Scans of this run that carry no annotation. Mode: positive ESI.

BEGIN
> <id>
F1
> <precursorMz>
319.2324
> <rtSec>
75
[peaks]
50.914[5];
84.960[4];
134.987[6];
147.951[5];
149.937[5];
162.973[100];
163.975[13];
166.967[5];
174.945[5];
180.982[15];
183.106[5];
187.863[6];
199.003[4];
219.014[4];
238.959[5];
239.960[4];
240.988[53];
241.994[4];
242.982[10];
262.032[5];
281.238[6];
317.173[4];
317.206[4]
END

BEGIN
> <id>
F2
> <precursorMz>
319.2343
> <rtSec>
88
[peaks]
116.909[4];
120.087[5];
124.073[5];
129.945[4];
149.066[5];
160.136[5];
162.973[100];
163.976[7];
164.971[6];
170.953[5];
171.133[4];
179.960[5];
180.984[17];
182.003[6];
198.994[4];
204.004[3];
209.973[6];
232.854[4];
239.014[4];
240.986[68];
241.991[9];
242.979[12];
243.056[5];
255.231[4];
259.006[4];
265.883[5];
276.839[4];
297.061[4];
303.285[4]
END

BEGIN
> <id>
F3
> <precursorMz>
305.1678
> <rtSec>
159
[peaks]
52.004[68];
85.032[72];
103.051[86];
120.063[79];
130.086[70];
143.013[82];
146.991[70];
147.117[74];
150.956[81];
152.953[96];
160.930[67];
162.952[70];
166.970[68];
176.010[86];
193.085[88];
204.909[74];
212.882[79];
216.932[65];
225.005[61];
225.077[81];
226.156[96];
230.202[61];
231.048[72];
232.989[100];
244.987[63];
259.936[86];
261.885[70];
261.930[74];
262.042[72];
263.859[61];
273.025[74];
280.885[63];
287.039[77];
303.127[77];
303.161[75];
303.196[63]
END

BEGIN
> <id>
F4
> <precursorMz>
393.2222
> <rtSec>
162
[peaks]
121.027[100];
140.966[67];
141.061[81];
149.064[100];
152.073[75];
180.966[87];
191.065[87];
193.959[90];
199.076[73];
258.949[71];
272.131[67];
276.913[77];
285.110[98];
293.972[92];
299.092[67];
305.915[67];
313.096[79];
313.970[75];
317.985[69];
328.981[90];
329.179[75];
331.165[79];
331.933[73];
357.157[75];
361.193[77];
377.157[73];
391.164[85];
391.290[71]
END

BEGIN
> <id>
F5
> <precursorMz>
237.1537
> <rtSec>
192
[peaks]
47.979[9];
91.053[6];
104.995[6];
105.034[46];
106.036[5];
117.090[5];
125.095[5];
126.948[5];
127.100[7];
133.909[7];
135.079[5];
137.099[6];
140.919[6];
142.029[7];
156.936[5];
158.152[7];
158.972[5];
161.056[6];
163.073[100];
163.114[8];
164.077[8];
173.010[6];
177.124[5];
181.121[5];
187.054[7];
189.158[6];
191.101[6];
191.971[6];
195.918[6];
195.943[5];
198.069[6];
203.047[5];
218.976[6];
219.138[6];
235.062[10];
235.211[6]
END

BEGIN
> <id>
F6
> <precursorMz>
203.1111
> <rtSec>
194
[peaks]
115.055[22];
119.086[21];
130.063[21];
134.982[21];
140.108[22];
146.093[21];
147.006[29];
152.051[27];
154.861[23];
162.976[100];
163.987[30];
164.970[25];
165.024[24];
165.077[29];
169.995[26];
177.023[28];
180.988[21];
201.126[29]
END

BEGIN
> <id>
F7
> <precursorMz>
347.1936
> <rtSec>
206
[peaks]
110.105[30];
120.052[28];
135.077[25];
149.096[42];
157.103[25];
159.113[27];
164.072[26];
165.018[29];
165.057[28];
177.092[25];
179.113[34];
180.983[34];
189.065[34];
195.097[31];
206.816[25];
207.096[60];
217.158[39];
218.094[31];
229.118[30];
231.137[40];
233.013[28];
233.168[34];
252.125[27];
257.155[25];
261.149[30];
265.212[28];
295.180[42];
300.198[33];
301.138[43];
311.157[34];
315.190[27];
329.174[27];
331.178[39];
333.208[31];
345.161[100];
345.245[29]
END

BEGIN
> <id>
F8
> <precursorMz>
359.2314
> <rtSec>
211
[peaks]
91.996[83];
117.071[86];
123.076[61];
137.015[72];
151.083[75];
161.136[90];
162.972[75];
163.073[63];
177.086[61];
178.129[61];
179.105[72];
187.127[59];
192.112[72];
193.123[65];
194.981[99];
201.035[100];
212.995[70];
229.074[61];
229.152[83];
237.150[62];
239.014[62];
245.304[63];
261.051[69];
261.109[62];
269.109[59];
279.200[79];
281.215[76];
285.893[59];
295.068[61];
297.130[68];
305.214[73];
307.172[93];
313.148[75];
318.191[61];
321.922[61];
341.203[63]
END

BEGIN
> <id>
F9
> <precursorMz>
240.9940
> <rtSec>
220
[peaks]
105.010[5];
123.045[5];
132.053[5];
134.939[6];
135.047[5];
136.034[6];
141.071[7];
144.986[5];
158.832[7];
159.008[6];
162.838[5];
162.973[100];
163.077[7];
163.112[6];
163.972[13];
164.003[6];
164.973[6];
165.080[6];
165.972[7];
168.822[5];
176.954[6];
180.940[7];
180.984[21];
181.109[7];
182.010[6];
184.026[7];
188.945[6];
193.121[5];
200.100[6];
201.084[6];
203.104[6];
208.127[5];
209.147[5];
211.100[6];
226.177[5];
239.203[5]
END

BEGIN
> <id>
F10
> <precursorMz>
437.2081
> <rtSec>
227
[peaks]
116.969[45];
125.058[53];
133.063[70];
151.005[51];
153.051[97];
154.057[51];
156.916[54];
165.052[48];
200.049[60];
201.044[48];
214.998[46];
222.118[56];
223.086[51];
228.159[53];
231.021[55];
239.147[52];
259.052[44];
261.119[63];
275.134[47];
276.079[44];
293.099[45];
305.139[56];
319.143[51];
335.110[60];
350.188[57];
355.032[56];
361.223[46];
371.202[55];
373.186[45];
375.019[46];
393.155[47];
413.150[48];
416.165[55];
416.376[53];
435.176[45];
435.271[100]
END

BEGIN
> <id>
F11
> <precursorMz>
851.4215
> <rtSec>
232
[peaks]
143.083[8];
153.061[8];
159.073[7];
175.040[9];
220.278[7];
237.081[9];
284.090[8];
306.999[9];
347.850[7];
351.169[10];
374.935[8];
377.197[7];
396.169[8];
419.172[7];
435.214[8];
436.240[8];
437.194[100];
438.196[35];
439.194[10];
440.169[8];
441.260[9];
451.253[7];
453.183[8];
455.291[8];
491.886[7];
505.124[7];
532.865[9];
553.107[7];
580.607[8];
629.898[10];
695.577[7];
789.180[7];
791.015[9];
808.491[10];
835.336[8];
848.451[7]
END

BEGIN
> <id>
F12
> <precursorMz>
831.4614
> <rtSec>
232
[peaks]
173.061[4];
254.174[4];
263.101[5];
301.221[6];
339.050[5];
346.067[5];
357.207[4];
359.192[4];
361.175[6];
370.950[5];
379.908[4];
379.985[5];
387.040[4];
391.225[5];
397.664[4];
407.238[4];
407.684[4];
415.208[4];
417.227[5];
437.193[100];
437.313[4];
438.198[22];
439.195[11];
440.205[5];
453.160[7];
461.269[5];
471.061[5];
489.127[4];
490.294[5];
495.074[4];
512.725[5];
526.256[4];
549.271[5];
643.214[4];
685.447[5];
719.201[4]
END

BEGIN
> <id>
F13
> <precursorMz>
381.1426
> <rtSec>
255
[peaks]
67.056[40];
149.054[42];
166.862[41];
203.147[44];
205.092[65];
221.114[100];
222.112[58];
223.066[38];
231.098[52];
250.054[45];
255.111[64];
275.158[70];
276.169[47];
278.127[54];
279.134[39];
283.875[37];
289.147[42];
291.117[39];
298.715[66];
303.162[46];
305.126[60];
307.182[28];
313.213[38];
314.176[39];
319.148[57];
321.110[41];
325.138[47];
325.214[40];
333.176[53];
334.095[43];
337.100[38];
340.272[39];
343.134[50];
375.734[43];
379.206[54];
379.250[54]
END

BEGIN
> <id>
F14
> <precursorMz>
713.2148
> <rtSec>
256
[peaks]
149.059[15];
204.144[4];
205.962[4];
217.076[4];
228.106[6];
231.064[4];
249.043[9];
251.027[5];
253.081[5];
267.053[4];
269.029[4];
285.074[9];
290.065[5];
297.032[5];
311.167[4];
315.390[4];
337.101[15];
338.108[5];
353.063[6];
354.069[4];
371.077[9];
394.997[4];
397.044[4];
397.204[4];
399.076[100];
399.207[14];
400.077[17];
400.220[4];
400.248[4];
401.083[14];
403.069[4];
417.086[11];
419.072[4];
435.243[4];
476.111[4];
625.162[4]
END

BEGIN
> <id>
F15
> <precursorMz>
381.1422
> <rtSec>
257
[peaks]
145.024[39];
149.061[42];
166.076[43];
195.095[33];
206.119[36];
209.936[50];
211.141[34];
221.113[100];
222.142[43];
267.216[39];
268.115[42];
275.162[50];
292.126[44];
296.205[40];
301.192[36];
303.196[36];
306.149[33];
307.191[43];
315.192[41];
317.099[49];
320.657[41];
321.155[41];
334.094[38];
335.092[39];
337.105[40];
338.105[35];
343.174[35];
357.221[46];
362.227[48];
363.281[52];
366.295[44];
379.201[37]
END

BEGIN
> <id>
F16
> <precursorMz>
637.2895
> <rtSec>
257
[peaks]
143.040[12];
149.057[11];
149.074[10];
160.989[9];
191.041[11];
197.049[10];
207.068[10];
207.120[11];
209.049[9];
211.061[15];
224.072[13];
229.074[17];
237.077[8];
239.012[9];
241.099[9];
251.102[8];
269.107[10];
296.757[10];
307.184[10];
321.113[10];
321.169[17];
323.149[21];
327.060[9];
328.226[24];
329.220[9];
334.102[12];
337.103[100];
371.088[12];
415.058[9];
426.094[13];
454.526[10];
473.677[9];
537.176[15];
565.210[14];
619.260[12];
620.256[16]
END

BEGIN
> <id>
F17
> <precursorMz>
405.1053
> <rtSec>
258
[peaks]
93.066[5];
105.031[8];
111.043[6];
149.058[20];
150.062[6];
150.084[7];
166.045[6];
183.031[6];
185.129[5];
195.051[7];
252.906[6];
256.062[7];
269.025[6];
269.097[5];
269.234[7];
274.072[6];
281.112[6];
303.234[6];
305.129[7];
317.198[5];
328.065[5];
328.225[22];
329.224[9];
331.010[5];
334.095[5];
337.105[100];
338.104[16];
356.221[5];
357.097[6];
358.136[7];
371.225[7];
395.159[8];
395.669[7];
402.236[5];
403.199[5];
403.235[5]
END

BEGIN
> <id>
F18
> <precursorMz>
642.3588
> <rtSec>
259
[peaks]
149.058[9];
175.127[2];
315.118[6];
325.160[2];
328.222[25];
329.167[5];
329.226[9];
330.171[3];
331.147[2];
331.183[3];
337.105[100];
338.107[25]
END

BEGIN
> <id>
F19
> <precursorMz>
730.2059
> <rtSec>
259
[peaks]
124.087[8];
149.062[12];
161.054[8];
223.087[9];
225.086[11];
247.063[8];
247.119[9];
260.071[10];
268.060[10];
295.247[8];
301.127[8];
306.061[8];
312.040[10];
316.242[9];
329.139[9];
337.104[70];
338.107[23];
339.104[8];
343.218[8];
345.101[8];
353.077[9];
354.717[9];
369.111[11];
371.098[8];
373.037[8];
379.031[8];
415.209[8];
416.065[100];
417.070[24];
434.079[33];
435.078[17];
436.085[8];
463.047[11];
519.116[8];
546.205[8];
593.098[8]
END

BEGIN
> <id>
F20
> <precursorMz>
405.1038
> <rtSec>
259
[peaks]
105.029[7];
119.123[7];
132.985[6];
133.024[7];
149.060[20];
149.091[7];
166.064[9];
188.035[10];
188.109[8];
192.225[7];
195.022[7];
227.006[6];
236.076[7];
236.951[6];
245.114[8];
252.093[6];
253.064[8];
272.167[6];
301.147[6];
321.141[7];
323.130[9];
328.224[41];
329.133[6];
329.187[9];
329.228[15];
337.103[100];
338.108[19];
339.117[5];
357.090[15];
367.209[6];
371.228[6];
397.067[6];
399.076[6];
402.235[7];
403.057[10];
403.248[8]
END

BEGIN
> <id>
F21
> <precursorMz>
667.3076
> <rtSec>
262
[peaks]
45.073[7];
59.090[6];
149.057[11];
170.964[6];
194.120[9];
197.116[6];
199.144[8];
207.103[7];
211.059[8];
225.088[6];
283.017[6];
299.833[6];
313.026[7];
334.095[8];
334.935[6];
337.106[38];
338.102[9];
348.154[9];
348.191[7];
351.116[10];
351.197[7];
353.076[100];
353.169[10];
353.657[6];
354.081[21];
354.166[6];
355.075[13];
355.186[6];
429.094[8];
509.691[8];
510.244[8];
513.702[7];
518.087[6];
605.292[6];
609.470[6];
621.265[6]
END

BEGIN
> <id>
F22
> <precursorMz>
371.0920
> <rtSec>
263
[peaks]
135.117[7];
147.081[7];
147.115[7];
149.060[32];
150.060[6];
160.986[16];
167.045[8];
173.134[11];
179.002[8];
179.172[7];
195.107[6];
197.014[6];
217.058[6];
222.140[6];
267.025[7];
271.220[6];
275.168[8];
288.221[6];
293.104[7];
293.138[7];
293.208[14];
294.940[7];
317.139[8];
323.182[7];
326.230[7];
328.223[31];
329.230[26];
330.251[7];
331.924[7];
334.095[100];
335.101[18];
335.144[6];
335.297[6];
341.172[7];
343.130[7];
369.194[12]
END

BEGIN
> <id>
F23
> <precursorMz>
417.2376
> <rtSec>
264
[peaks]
131.074[5];
133.064[5];
162.122[6];
169.119[6];
169.213[5];
177.084[6];
179.062[5];
197.055[8];
201.028[5];
217.080[9];
235.133[5];
240.109[5];
244.153[6];
265.016[14];
268.269[5];
272.135[5];
278.071[5];
281.149[5];
284.130[5];
287.160[7];
289.093[5];
312.136[6];
325.185[5];
329.144[8];
334.103[5];
335.651[5];
336.950[5];
337.105[100];
337.153[5];
338.105[17];
339.105[6];
343.178[5];
346.156[6];
375.151[5];
386.179[5];
396.807[6]
END

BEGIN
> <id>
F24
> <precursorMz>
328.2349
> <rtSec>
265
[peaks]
97.966[15];
155.099[17];
162.977[18];
163.074[14];
173.128[14];
175.053[16];
180.089[14];
188.120[14];
193.085[19];
195.145[14];
201.123[14];
204.112[42];
209.130[15];
221.107[15];
223.158[15];
225.134[16];
227.142[14];
232.051[15];
233.119[17];
236.104[15];
245.116[15];
249.076[22];
255.089[15];
259.139[14];
267.265[21];
269.100[17];
282.723[18];
285.143[100];
285.281[25];
297.199[15];
312.213[16];
312.322[14];
313.176[26];
314.175[15];
321.170[15];
326.145[16]
END

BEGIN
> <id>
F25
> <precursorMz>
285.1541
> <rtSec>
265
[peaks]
105.028[19];
115.053[21];
117.069[100];
124.027[23];
131.085[37];
137.037[19];
151.110[24];
159.116[25];
162.973[18];
173.132[23];
175.152[29];
179.145[23];
180.076[19];
184.167[24];
189.058[19];
194.071[25];
199.068[27];
204.015[19];
205.049[21];
206.016[21];
218.156[25];
226.084[26];
229.111[23];
235.157[20];
235.197[24];
242.976[23];
243.131[23];
249.173[19];
257.210[23];
267.195[18];
279.070[23];
283.084[20];
283.161[25]
END

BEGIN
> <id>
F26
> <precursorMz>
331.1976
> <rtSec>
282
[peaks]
52.003[4];
121.104[5];
129.919[4];
131.008[5];
136.123[4];
151.010[5];
165.051[52];
166.055[4];
177.145[5];
183.032[4];
194.937[4];
196.134[5];
199.026[4];
201.093[4];
205.121[5];
206.093[5];
213.125[8];
217.088[6];
233.199[4];
235.041[4];
236.169[4];
243.097[5];
245.112[4];
256.187[4];
257.166[5];
269.169[5];
276.149[7];
283.158[4];
285.216[5];
289.896[5];
293.158[4];
297.188[5];
313.178[5];
329.140[8];
329.170[6];
329.208[100]
END

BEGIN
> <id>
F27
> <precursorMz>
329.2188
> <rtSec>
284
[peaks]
60.020[12];
155.144[10];
159.113[11];
165.052[100];
175.108[12];
181.020[10];
201.050[10];
204.109[16];
205.085[16];
205.117[12];
206.082[10];
207.149[12];
214.127[11];
216.159[12];
216.979[9];
217.128[14];
217.947[12];
218.980[11];
234.105[11];
239.080[10];
250.116[11];
254.225[10];
257.169[11];
268.294[11];
272.102[10];
275.200[9];
276.162[11];
279.173[12];
284.187[12];
285.221[18];
286.224[11];
293.137[10];
309.207[9];
313.175[15];
313.259[9];
327.192[18]
END

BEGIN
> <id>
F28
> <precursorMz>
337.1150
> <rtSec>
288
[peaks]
116.069[41];
123.045[29];
135.042[34];
151.110[31];
161.130[36];
166.998[30];
170.925[36];
179.961[29];
193.121[36];
195.070[30];
199.967[35];
210.017[25];
211.071[34];
226.896[26];
227.096[26];
230.057[26];
233.147[25];
238.025[29];
239.175[37];
247.147[32];
257.108[28];
257.976[100];
273.226[28];
275.078[31];
289.072[32];
291.167[29];
295.092[30];
301.220[29];
301.251[29];
306.971[26];
311.963[27];
317.211[29];
321.180[33];
335.182[25];
335.214[48]
END

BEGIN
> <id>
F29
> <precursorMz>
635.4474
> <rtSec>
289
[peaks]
128.029[6];
128.958[6];
132.994[6];
158.962[5];
175.158[5];
177.084[7];
177.900[6];
203.941[7];
205.114[5];
211.066[5];
225.079[7];
229.071[11];
233.068[5];
239.089[6];
247.091[6];
260.113[5];
261.124[7];
269.103[6];
281.145[5];
287.319[6];
291.125[5];
297.120[5];
306.162[7];
313.178[5];
326.173[6];
328.155[6];
328.220[7];
329.208[100];
330.108[5];
330.211[27];
334.222[6];
362.109[5];
441.308[6];
487.015[7];
503.165[5];
632.261[6]
END

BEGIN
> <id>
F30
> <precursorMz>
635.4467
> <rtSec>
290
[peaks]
101.069[7];
114.113[5];
149.059[6];
184.959[5];
198.987[6];
211.061[12];
225.080[7];
229.073[5];
237.102[6];
257.121[8];
279.130[12];
281.172[5];
288.075[6];
291.133[7];
291.167[5];
297.133[5];
307.156[5];
309.213[6];
312.132[5];
313.163[5];
329.208[100];
329.321[5];
330.209[23];
330.963[7];
331.158[16];
331.185[7];
333.240[5];
338.104[5];
343.179[6];
356.992[7];
366.169[5];
367.179[5];
502.050[5];
530.285[5];
536.748[7];
543.269[5]
END

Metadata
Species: Cyanobacteria
Mass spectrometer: maXis
Preparation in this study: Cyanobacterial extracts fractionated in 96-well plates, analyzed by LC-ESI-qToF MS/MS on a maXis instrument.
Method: LC-ESI-qToF MS/MS, maXis
Title: Cyanobacteria
Accession: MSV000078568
